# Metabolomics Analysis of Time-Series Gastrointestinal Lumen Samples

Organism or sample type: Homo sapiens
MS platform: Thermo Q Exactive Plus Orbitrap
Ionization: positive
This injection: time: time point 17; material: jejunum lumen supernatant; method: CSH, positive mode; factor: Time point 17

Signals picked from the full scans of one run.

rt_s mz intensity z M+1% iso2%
655 354.8959 1.6e5 - - -
655 197.1682 1.2e5 - - -
655 177.0223 1.2e5 - - -
655 196.2199 1.1e5 - - -
656 341.3178 1.5e5 - - -
656 359.3283 1.1e5 - - -
656 198.1775 2.8e5 - - -
656 213.1919 1.2e5 - - -
656 214.1287 1.2e5 - - -
657 214.0645 1.8e5 - - -
657 880.8335 1.1e5 - - -
658 676.8669 3.1e5 - - -
658 350.2555 2.0e5 - - -
658 566.8909 1.9e5 - - -
658 196.1808 1.8e5 - - -
658 469.3305 1.3e5 - - -
658 350.2315 1.2e5 - - -
659 142.0043 4.2e5 - - -
659 158.0353 1.7e5 - - -
659 198.1968 1.5e5 - - -
659 215.1058 1.4e5 - - -
659 381.2996 1.2e5 - - -
659 451.3628 1.1e5 - - -
659 466.8868 1.8e5 - - -
659 378.2996 1.5e5 - - -
659 159.0272 1.4e5 - - -
659 881.7604 1.3e5 1 38 -
659 600.8471 1.1e5 - - -
659 332.2209 1.1e5 - - -
660 158.0197 1.4e5 - - -
660 140.9977 1.2e5 - - -
661 304.2623 1.8e5 - - -
661 786.8422 1.7e5 - - -
661 196.1598 1.5e5 - - -
661 142.1596 1.3e5 - - -
661 304.1772 1.1e5 - - -
662 218.1524 1.3e5 - - -
662 178.1235 1.1e5 - - -
662 214.1492 7.4e5 - - -
662 183.1945 1.1e5 - - -
664 214.1183 1.6e5 - - -
665 546.8335 1.5e5 - - -
665 159.0273 1.3e5 - - -
665 372.0482 1.1e5 - - -
665 198.1787 1.9e5 - - -
666 232.1149 1.2e5 - - -
666 548.8308 1.1e5 - - -
666 214.0358 6.4e5 - - -
666 214.0713 3.3e5 - - -
666 214.1132 2.1e5 - - -
668 925.8996 6.4e5 1 55 16
668 896.8511 5.3e5 - - -
668 1267.0761 1.6e5 - - -
668 301.1485 1.3e5 - - -
668 196.1809 1.8e5 - - -
668 140.9979 1.3e5 - - -
668 952.9252 1.1e5 - - -
669 868.8310 6.1e5 - - -
669 910.8641 1.9e5 - - -
669 125.1078 6.3e5 - - -
669 1265.0703 4.2e5 1 77 -
669 873.7862 4.0e5 - - -
669 911.8785 2.4e5 - - -
669 938.9085 1.6e5 - - -
669 942.7803 1.6e5 - - -
669 582.5534 1.4e5 - - -
670 158.1910 2.1e5 - - -
670 196.2195 1.2e5 - - -
670 156.1390 1.1e5 - - -
671 214.1454 7.3e5 - - -
671 214.0306 6.1e5 1 7 -
671 214.0679 2.3e5 - - -
671 121.0289 1.1e5 - - -
671 256.0474 1.2e5 - - -
671 548.4697 1.2e5 - - -
671 278.2493 1.1e5 - - -
672 159.0272 1.5e5 - - -
672 291.2441 1.5e5 - - -
672 167.0347 1.1e5 - - -
672 142.0043 3.6e5 - - -
672 181.1705 1.5e5 - - -
672 160.0317 1.2e5 - - -
673 217.0987 1.1e5 - - -
673 424.8983 1.8e5 - - -
673 624.8509 1.4e5 - - -
674 198.9576 1.3e5 - - -
674 213.2286 1.9e5 - - -
674 802.8144 1.2e5 - - -
675 734.8272 1.2e5 - - -
675 857.7607 6.7e5 1 72 17
675 852.8049 4.9e5 1 70 -
675 258.1507 2.0e5 - - -
675 880.8345 2.0e5 - - -
675 138.1283 1.6e5 - - -
675 922.8820 1.5e5 1 64 -
675 480.8427 1.3e5 - - -
675 319.2452 1.2e5 - - -
676 873.7340 2.0e5 1 52 -
676 214.0558 1.1e5 - - -
676 142.0043 4.8e5 - - -
676 158.0199 1.4e5 - - -
677 130.1538 1.1e5 - - -
677 196.1807 1.7e5 - - -
678 214.1506 6.8e5 - - -
678 172.1339 1.1e5 - - -
678 449.1555 1.1e5 - - -
678 198.1775 2.6e5 - - -
678 334.2367 1.9e5 - - -
678 558.8597 1.2e5 - - -
679 352.2473 1.7e5 - - -
679 360.3254 1.3e5 - - -
679 626.3511 1.3e5 - - -
679 532.8603 1.1e5 - - -
679 220.1684 1.1e5 - - -
679 214.1062 5.6e5 - - -
680 252.0467 2.3e5 - - -
680 170.1181 1.1e5 - - -
680 472.9039 6.7e5 - - -
680 422.8836 2.2e5 - - -
680 304.2623 2.0e5 - - -
680 196.1810 1.6e5 - - -
680 196.1194 1.2e5 - - -
681 284.9944 1.1e5 - - -
681 215.1509 1.1e5 - - -
682 320.2573 6.5e5 1 21 -
682 449.3392 3.5e5 - - -
682 378.2993 1.3e5 - - -
682 436.3283 2.5e5 - - -
682 173.0791 2.4e5 - - -
682 292.2267 1.3e5 - - -
683 214.0318 7.5e5 1 13 -
683 420.8865 6.3e5 - - -
683 214.1448 5.3e5 - - -
683 227.2073 1.5e5 - - -
683 760.8248 1.5e5 - - -
683 257.1692 1.4e5 - - -
683 141.1392 1.3e5 - - -
683 803.5467 4.1e5 1 49 -
683 588.8217 1.3e5 - - -
684 336.2521 3.6e5 - - -
684 534.8742 2.0e5 - - -
684 214.9541 1.4e5 - - -
684 431.9187 1.2e5 - - -
685 214.0362 6.0e5 - - -
685 284.2787 1.1e5 - - -
685 213.2326 1.2e5 - - -
686 214.1471 8.0e5 - - -
686 214.1095 3.1e5 - - -
686 666.8379 1.3e5 - - -
687 530.8626 2.9e5 - - -
687 634.8788 1.1e5 - - -
688 214.1130 2.4e5 - - -
688 158.9647 4.9e5 - - -
688 750.7154 3.9e5 1 44 -
688 598.8504 3.6e5 - - -
688 1427.3301 1.5e5 1 75 -
688 776.8130 1.2e5 - - -
688 1432.2883 6.2e5 1 120 53
688 1118.9208 1.4e5 - - -
688 214.0645 1.3e5 - - -
688 220.1681 1.2e5 - - -
688 535.4567 1.1e5 - - -
689 140.9980 1.4e5 - - -
689 215.1058 1.3e5 - - -
689 682.8086 1.2e5 - - -
689 214.0309 7.6e5 - - -
689 196.1599 1.5e5 - - -
689 462.8752 1.4e5 - - -
689 548.4690 1.2e5 - - -
689 196.1619 1.1e5 - - -
690 315.2113 2.4e5 1 15 -
690 743.6134 3.8e5 1 52 14
690 196.1809 1.8e5 - - -
690 350.2555 1.5e5 - - -
690 243.9425 1.3e5 - - -
691 192.1391 2.2e5 - - -
691 490.8716 1.9e5 - - -
691 1117.9169 1.8e5 - - -
691 177.0222 1.3e5 - - -
691 489.8943 1.1e5 - - -
692 160.0150 1.8e5 - - -
692 227.9560 1.3e5 - - -
692 241.2230 1.3e5 - - -
692 214.0357 7.2e5 - - -
692 214.1508 5.6e5 - - -
692 198.1775 2.8e5 1 18 -
692 447.9057 1.1e5 - - -
693 294.9401 4.6e5 - - -
693 600.8479 1.4e5 - - -
693 401.3752 1.2e5 - - -
694 142.0043 4.1e5 - - -
694 350.2317 1.2e5 - - -
694 540.8915 6.9e5 - - -
694 217.1056 2.5e5 - - -
694 173.0791 2.4e5 - - -
694 702.8661 2.1e5 - - -
694 334.2366 2.0e5 - - -
694 304.2622 2.0e5 - - -
694 167.1549 1.6e5 - - -
694 634.8785 1.1e5 - - -
694 458.4223 1.1e5 - - -
695 498.9030 3.6e5 - - -
695 239.2255 2.9e5 - - -
695 546.8330 1.4e5 - - -
695 469.3308 1.2e5 - - -
695 524.8457 1.1e5 - - -
695 321.2609 1.4e5 - - -
696 225.2101 4.9e5 - - -
696 227.2073 1.5e5 - - -
696 200.1928 1.7e5 - - -
696 626.3510 1.1e5 - - -
697 214.1095 3.3e5 - - -
697 844.8016 1.1e5 - - -
697 488.8744 4.7e5 - - -
697 854.8308 1.2e5 - - -
697 256.0473 1.1e5 - - -
697 803.5466 3.9e5 - - -
697 885.7921 3.2e5 1 72 -
697 880.8351 2.6e5 1 46 -
697 252.0467 2.2e5 - - -
697 196.1598 1.6e5 - - -
697 214.0644 1.4e5 - - -
697 381.2995 1.2e5 - - -
697 718.8550 1.1e5 - - -
698 556.8624 2.6e5 - - -
698 159.0272 1.3e5 - - -
698 258.1508 2.3e5 - - -
698 140.9979 1.2e5 - - -
698 802.8143 1.1e5 - - -
699 214.0307 6.6e5 1 14 -
699 363.9314 1.2e5 - - -
699 608.8792 6.2e5 - - -
699 692.8375 2.8e5 - - -
699 144.1752 2.7e5 - - -
699 196.1810 1.7e5 - - -
699 449.1556 1.2e5 - - -
699 342.8699 1.2e5 - - -
700 142.0043 3.6e5 - - -
700 744.8542 2.2e5 - - -
700 804.5493 2.1e5 1 27 -
700 352.2472 1.5e5 - - -
700 624.8512 1.2e5 - - -
700 602.8624 1.2e5 - - -
700 268.2280 1.2e5 - - -
700 489.8942 1.1e5 - - -
700 415.2740 3.7e5 - - -
700 213.1918 1.1e5 - - -
700 211.1944 2.4e5 - - -
700 284.2787 1.2e5 - - -
700 694.8348 1.2e5 - - -
701 237.0766 2.0e5 - - -
701 412.8548 1.2e5 - - -
702 214.0680 1.9e5 - - -
702 588.8213 1.2e5 - - -
702 372.0477 1.3e5 - - -
703 354.8959 1.5e5 - - -
703 450.3594 2.9e5 - - -
703 284.9114 1.4e5 - - -
703 469.3306 1.3e5 - - -
704 196.1809 1.8e5 - - -
704 214.1250 1.2e5 - - -
704 216.9235 7.3e5 - - -
704 746.6317 2.1e5 1 29 -
704 422.3280 1.7e5 - - -
704 734.8256 1.6e5 - - -
704 760.8253 1.4e5 - - -
704 198.9575 1.2e5 - - -
704 458.4220 1.1e5 - - -
704 435.3234 7.9e5 - - -
704 218.9207 2.8e5 - - -
704 1119.9334 2.1e5 1 68 -
704 214.1162 1.5e5 - - -
704 187.1269 1.1e5 - - -
704 384.3684 1.1e5 - - -
705 410.8577 1.7e5 - - -
705 180.1027 1.4e5 - - -
705 310.2389 1.2e5 - - -
706 352.8990 5.1e5 - - -
706 304.1791 1.8e5 - - -
706 158.0352 1.6e5 - - -
706 142.1596 1.3e5 - - -
706 196.2203 1.1e5 - - -
707 218.0852 1.8e5 - - -
707 198.1775 2.8e5 - - -
707 399.3960 1.9e5 - - -
707 481.3999 1.3e5 - - -
707 215.1058 1.2e5 - - -
707 385.3805 4.5e5 - - -
707 397.3806 3.3e5 - - -
707 214.1130 2.0e5 - - -
707 339.3463 1.9e5 - - -
708 214.0714 3.2e5 - - -
708 214.9580 2.0e5 - - -
709 448.3524 2.5e5 - - -
709 766.7478 1.8e5 - - -
709 245.2275 3.6e5 - - -
709 366.3748 3.0e5 - - -
709 367.4010 2.9e5 - - -
709 738.7115 2.9e5 - - -
710 780.7623 8.0e5 1 65 20
710 214.1452 7.3e5 - - -
710 247.2431 6.7e5 - - -
710 751.7121 6.5e5 - - -
710 313.2901 5.7e5 - - -
710 236.1685 4.7e5 - - -
710 370.2242 2.5e5 - - -
710 128.0625 2.1e5 - - -
710 392.2760 1.4e5 - - -
710 187.1489 1.4e5 - - -
710 173.1332 1.3e5 - - -
710 370.3839 7.9e5 - - -
710 215.1802 7.7e5 - - -
710 273.2587 7.7e5 - - -
710 304.1829 7.3e5 - - -
710 181.4273 7.3e5 - - -
710 217.1957 7.0e5 - - -
710 386.3797 6.6e5 - - -
710 205.1959 6.5e5 - - -
710 159.1531 5.2e5 - - -
710 131.0860 5.1e5 - - -
710 745.6287 5.0e5 - - -
710 357.8342 4.7e5 2 41 -
710 163.1487 4.7e5 - - -
710 358.0851 4.6e5 - - -
710 159.0416 4.5e5 - - -
710 201.1645 4.3e5 - - -
710 737.6986 4.3e5 - - -
710 271.2430 4.2e5 - - -
710 145.1017 4.2e5 - - -
710 159.1174 3.9e5 - - -
710 449.3384 3.9e5 - - -
710 299.2743 3.8e5 - - -
710 193.1959 3.7e5 - - -
710 367.3374 3.6e5 - - -
710 261.2588 3.5e5 - - -
710 241.1959 2.1e5 - - -
710 301.2901 1.9e5 - - -
710 159.6999 1.5e5 - - -
710 350.2553 1.5e5 - - -
710 129.0703 1.3e5 - - -
711 750.7147 3.7e5 - - -
711 371.3172 4.5e5 - - -
712 142.0043 4.8e5 - - -
712 478.3758 1.8e5 - - -
713 140.9978 1.5e5 - - -
713 135.1021 5.1e5 - - -
713 214.0713 3.6e5 - - -
714 214.1130 2.2e5 - - -
714 199.1815 1.1e5 - - -
714 608.8793 4.0e5 - - -
714 220.9352 1.7e5 - - -
714 676.8665 1.7e5 - - -
714 196.1807 1.7e5 - - -
714 151.0971 1.4e5 - - -
714 215.1058 1.2e5 - - -
714 128.9540 1.2e5 - - -
715 530.8626 2.5e5 - - -
715 159.0269 1.4e5 - - -
715 429.2418 4.4e5 1 28 -
715 498.9031 2.3e5 - - -
715 666.8381 1.7e5 - - -
715 284.9943 1.2e5 - - -
715 214.1445 6.0e5 - - -
715 214.0680 2.2e5 - - -
715 214.1163 1.6e5 - - -
715 140.9979 1.4e5 - - -
715 356.9108 1.2e5 - - -
716 214.0346 7.9e5 - - -
716 130.1617 2.5e5 - - -
716 288.9232 2.3e5 - - -
716 214.0305 7.2e5 - - -
716 743.6701 1.7e5 - - -
716 750.5615 1.2e5 - - -
716 469.3307 1.1e5 - - -
717 214.9581 1.7e5 - - -
717 663.4566 1.2e5 - - -
717 447.9057 1.1e5 - - -
717 318.2417 2.9e5 - - -
717 692.8372 2.0e5 - - -
717 732.6733 1.5e5 - - -
717 702.8659 1.1e5 - - -
718 225.1969 2.9e5 - - -
718 214.0579 1.3e5 - - -
718 462.8751 1.6e5 - - -
719 415.2741 3.4e5 - - -
719 214.0644 2.0e5 - - -
719 217.1057 1.6e5 - - -
719 284.9944 1.2e5 - - -
719 614.8217 1.2e5 - - -
719 744.8549 1.1e5 - - -
719 436.3276 3.1e5 - - -
719 343.3333 2.2e5 - - -
719 490.8716 1.6e5 - - -
719 481.2554 1.3e5 - - -
719 122.0969 1.2e5 - - -
720 341.3179 1.4e5 - - -
720 420.9696 1.3e5 - - -
720 438.3501 2.9e5 - - -
720 213.2321 1.5e5 - - -
720 187.0582 2.2e5 - - -
